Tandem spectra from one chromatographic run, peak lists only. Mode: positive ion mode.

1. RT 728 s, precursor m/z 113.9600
71.029 100
71.930 6
72.937 32
80.035 23
90.001 20
90.948 10
91.001 26
96.081 5
99.006 13
100.006 7

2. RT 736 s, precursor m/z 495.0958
128.058 13
226.124 15
282.185 28
341.011 31
357.006 60
371.993 29
375.019 20
375.987 22
385.000 100
386.007 23

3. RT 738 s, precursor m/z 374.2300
109.101 4
135.117 3
137.060 4
165.055 100
166.058 88
167.060 56
168.063 9
231.102 3
249.112 3
311.200 5

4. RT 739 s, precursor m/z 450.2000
325.111 13
343.122 47
355.122 8
361.131 8
403.168 7
409.168 68
410.172 8
427.180 100
428.182 13
445.191 6

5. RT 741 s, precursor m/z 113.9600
55.935 6
71.029 100
71.930 10
72.937 40
80.035 26
90.001 23
90.948 14
91.001 28
99.006 14
100.006 10

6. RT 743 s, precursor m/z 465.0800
69.070 42
284.013 62
287.001 26
305.011 18
312.007 80
333.007 15
346.014 39
355.998 100
357.001 13
374.009 69

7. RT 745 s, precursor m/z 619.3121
142.938 5
157.846 4
201.067 4
247.095 5
269.079 15
280.072 4
380.796 4
469.258 5
499.360 22
619.311 100

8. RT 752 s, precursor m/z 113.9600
55.935 6
71.029 100
71.930 10
72.937 32
80.035 25
90.001 28
90.948 14
91.001 30
99.006 11
100.006 9

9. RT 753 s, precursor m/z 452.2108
327.127 7
345.137 19
353.102 2
411.185 42
412.187 5
429.195 100
430.199 14
447.206 6
452.210 2

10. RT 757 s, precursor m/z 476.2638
236.993 20
326.114 11
330.109 33
337.143 17
368.162 42
369.170 34
399.180 100
400.183 17
427.165 27
445.175 36

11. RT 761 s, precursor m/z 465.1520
297.075 8
314.078 54
315.085 8
321.111 19
325.144 9
341.103 14
353.138 62
383.149 100
384.152 12
408.257 8

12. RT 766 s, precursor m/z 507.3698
69.070 20
198.128 20
256.133 33
266.191 37
270.124 20
312.196 40
334.253 26
338.186 91
384.192 21
406.249 100

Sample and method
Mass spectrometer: Q-Exactive plus
Run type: standard
Method: MS1 resolution 17K, TOP4
Dose: concentration level 1
Material: NIH standard mixture
Title: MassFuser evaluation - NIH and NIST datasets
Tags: MassFuser, Q-Exactive, Standard mixture, Matrix
